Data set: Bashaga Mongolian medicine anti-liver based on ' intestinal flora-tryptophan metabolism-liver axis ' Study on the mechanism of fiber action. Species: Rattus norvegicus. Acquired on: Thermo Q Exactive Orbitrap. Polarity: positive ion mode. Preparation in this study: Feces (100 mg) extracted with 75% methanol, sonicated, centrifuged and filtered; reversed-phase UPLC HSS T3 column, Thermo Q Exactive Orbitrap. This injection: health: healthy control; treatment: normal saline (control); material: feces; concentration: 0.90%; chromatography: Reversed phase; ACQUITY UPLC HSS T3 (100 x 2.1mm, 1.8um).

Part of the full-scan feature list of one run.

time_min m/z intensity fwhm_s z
7.63 428.3244 9.8e4 17 -
7.63 147.1211 9.7e4 48 -
7.66 455.3521 4.9e5 11 -
7.66 502.2908 3.4e5 9 -
7.66 397.3104 3.0e5 11 1
7.66 458.3352 2.9e5 15 -
7.66 389.2485 2.8e5 115 2
7.66 233.1539 1.8e5 9 -
7.66 278.1878 1.4e5 9 -
7.66 481.3293 1.3e5 24 -
7.66 462.2980 1.3e5 15 -
7.66 558.3849 1.1e5 24 -
7.66 384.2382 9.8e4 24 -
7.66 283.1495 9.6e4 113 -
7.66 112.0237 9.2e4 17 -
7.66 471.2991 9.0e4 50 -
7.70 554.4208 8.5e5 9 1
7.70 659.3537 6.4e5 15 1
7.70 144.0657 5.4e5 11 -
7.70 132.0353 3.0e5 15 -
7.70 565.2733 2.7e5 11 -
7.70 948.5376 2.5e5 13 -
7.70 130.1549 1.9e5 20 -
7.70 271.1155 1.5e5 55 -
7.70 777.4886 1.4e5 13 -
7.70 393.3149 1.4e5 13 -
7.70 403.7480 1.1e5 24 -
7.70 547.2727 9.0e4 20 -
7.70 489.3577 8.8e4 35 -
7.70 358.2948 8.7e4 24 -
7.74 355.2632 4.2e5 15 1
7.74 543.2914 3.6e5 20 -
7.74 321.2425 3.2e5 17 -
7.74 100.0117 1.6e5 35 -
7.77 371.2793 5.8e5 15 -
7.77 385.3466 3.5e5 9 -
7.77 423.3624 3.1e5 17 -
7.77 193.0068 1.7e5 65 -
7.77 166.9833 1.7e5 72 -
7.77 211.1119 1.4e5 22 -
7.81 152.9951 1.8e6 9 -
7.81 196.0171 1.8e6 9 -
7.81 205.1589 1.6e6 9 -
7.81 138.9955 1.2e6 9 -
7.81 441.3367 1.2e6 11 1
7.81 128.9510 1.1e6 9 -
7.81 193.1590 9.8e5 11 -
7.81 153.0112 8.8e5 9 -
7.81 233.1901 7.3e5 9 -
7.81 111.9848 7.3e5 9 -
7.81 177.1639 7.1e5 11 -
7.81 237.2214 6.6e5 11 -
7.81 205.0172 6.6e5 9 -
7.81 391.3360 6.1e5 9 -
7.81 255.2319 5.8e5 6 -
7.81 219.1745 5.5e5 13 -
7.81 130.9667 5.4e5 9 -
7.81 245.1901 5.3e5 9 -
7.81 215.1795 5.2e5 9 -
7.81 221.1901 5.0e5 9 -
7.81 187.1484 4.8e5 11 -
7.81 167.9821 4.7e5 9 -
7.81 423.3259 4.6e5 26 -
7.81 201.1639 4.6e5 6 -
7.81 155.9907 4.5e5 9 -
7.81 172.9565 4.5e5 9 -
7.81 282.9105 4.4e5 22 -
7.81 111.9688 4.4e5 11 -
7.81 271.2268 4.2e5 11 -
7.81 179.9857 4.2e5 11 -
7.81 337.2736 3.7e5 11 -
7.81 411.3263 3.5e5 13 -
7.81 441.3731 3.2e5 20 -
7.81 131.9745 3.0e5 19 -
7.81 173.1328 2.8e5 15 -
7.81 125.9645 2.7e5 26 -
7.81 163.9903 2.7e5 19 -
7.81 219.2109 2.6e5 9 -
7.81 181.9780 2.2e5 61 -
7.81 145.1013 2.1e5 11 -
7.81 217.1954 2.0e5 17 -
7.81 473.3088 1.6e5 20 -
7.81 305.2475 1.4e5 41 -
7.81 217.1589 1.3e5 13 -
7.81 195.0201 1.1e5 78 -
7.85 457.3313 9.2e5 9 -
7.85 175.1484 6.7e5 13 -
7.85 359.2945 6.3e5 6 -
7.85 189.1640 6.2e5 11 -
7.85 207.1746 5.2e5 13 -
7.85 544.3379 4.7e5 9 -
7.85 161.1326 4.5e5 22 -
7.85 203.1796 4.5e5 11 -
7.85 133.1014 4.4e5 13 -
7.85 147.1170 4.1e5 13 -
7.85 485.3622 4.0e5 9 -
7.85 121.1015 2.8e5 11 -
7.85 159.1170 2.6e5 17 -
7.85 131.0858 1.7e5 13 -
7.85 109.5158 1.5e5 26 -
7.85 105.0704 1.4e5 15 -
7.85 205.1953 1.2e5 13 -
7.88 466.3683 8.2e5 9 -
7.88 353.1776 7.6e5 9 -
7.88 702.4632 6.8e5 13 1
7.88 320.1048 6.7e5 6 -
7.88 407.3311 6.6e5 11 1
7.88 599.3943 4.7e5 6 -
7.88 259.2058 4.5e5 11 -
7.88 482.3608 4.5e5 6 -
7.88 231.1745 4.4e5 11 -
7.88 165.1276 3.6e5 9 -
7.88 135.1170 3.3e5 24 -
7.88 373.2738 3.3e5 20 -
7.88 502.2905 3.1e5 11 -
7.88 415.3035 3.1e5 6 -
7.88 721.3979 2.7e5 9 -
7.88 181.1589 2.7e5 9 -
7.88 351.1466 2.4e5 13 -
7.88 119.0859 2.3e5 15 -
7.88 221.1537 2.1e5 9 -
7.88 123.1171 2.0e5 24 -
7.88 389.2681 1.9e5 9 -
7.88 237.1851 1.8e5 26 -
7.88 433.3317 1.5e5 43 -
7.88 155.1068 1.5e5 24 -
7.88 162.1126 1.1e5 20 -
7.88 465.3576 1.1e5 19 -
7.88 139.0755 8.4e4 70 -
7.88 111.0247 8.3e4 17 -
7.92 249.1850 1.7e6 9 1
7.92 716.4423 1.6e6 11 1
7.92 417.3147 9.1e5 9 -
7.92 312.3626 4.6e5 15 -
7.92 484.3844 3.8e5 7 -
7.92 786.4476 3.6e5 33 1
7.92 151.0756 1.8e5 13 -
7.92 407.3158 1.7e5 26 -
7.92 429.3366 1.3e5 46 -
7.92 447.3470 1.1e5 35 -
7.92 437.3053 1.1e5 30 -
7.95 608.4312 7.0e5 9 1
7.95 440.3589 3.9e5 15 -
7.95 265.1800 2.4e5 22 -
7.95 156.0423 1.5e5 15 -
7.95 326.3781 1.2e5 57 -
7.95 125.0906 1.0e5 15 -
7.99 132.0353 2.9e5 13 -
7.99 396.3323 2.7e5 7 -
7.99 389.3054 1.1e5 17 -
7.99 432.7691 8.6e4 26 -
8.03 441.3004 7.2e5 11 1
8.03 179.1433 5.9e5 20 -
8.03 490.2909 5.2e5 9 -
8.03 377.2694 4.2e5 11 -
8.03 291.2530 3.5e5 9 -
8.03 267.2320 3.4e5 17 -
8.03 455.3153 3.1e5 15 -
8.03 437.3411 2.8e5 22 -
8.03 399.3259 2.7e5 15 -
8.03 313.2354 2.5e5 9 -
8.03 450.2981 2.4e5 17 -
8.03 456.3556 2.3e5 11 -
8.03 201.2348 1.9e5 57 -
8.03 459.3468 1.4e5 11 -
8.03 141.0912 1.2e5 17 -
8.03 485.2497 9.4e4 26 -
8.06 355.1779 1.7e6 9 -
8.06 359.2947 1.6e6 9 -
8.06 353.1775 9.6e5 9 -
8.06 396.2045 9.4e5 9 -
8.06 394.2041 7.2e5 9 -
8.06 357.1733 5.5e5 11 -
8.06 197.1539 5.3e5 11 -
8.06 163.1483 4.3e5 9 -
8.06 165.1277 3.8e5 9 -
8.06 149.1327 3.8e5 13 -
8.06 147.1170 3.8e5 11 -
8.06 211.1695 3.6e5 11 -
8.06 630.4422 3.6e5 9 -
8.06 225.1852 3.1e5 13 -
8.06 312.2535 3.1e5 11 -
8.06 199.1695 2.5e5 11 -
8.06 151.1119 2.5e5 26 -
8.06 221.2264 2.4e5 11 -
8.06 185.1539 2.4e5 11 -
8.06 309.2425 2.4e5 37 -
8.06 183.1382 2.3e5 13 -
8.06 378.2319 2.0e5 20 -
8.06 153.1276 2.0e5 20 -
8.06 413.3051 1.8e5 15 -
8.06 125.1328 1.8e5 17 -
8.06 169.1225 1.7e5 15 -
8.06 137.0963 1.6e5 28 -
8.06 239.2006 1.5e5 17 -
8.06 195.1383 1.3e5 43 -
8.06 125.0964 1.3e5 17 -
8.06 572.3646 1.1e5 33 -
8.10 317.2090 1.6e6 9 1
8.10 351.2508 1.0e6 13 -
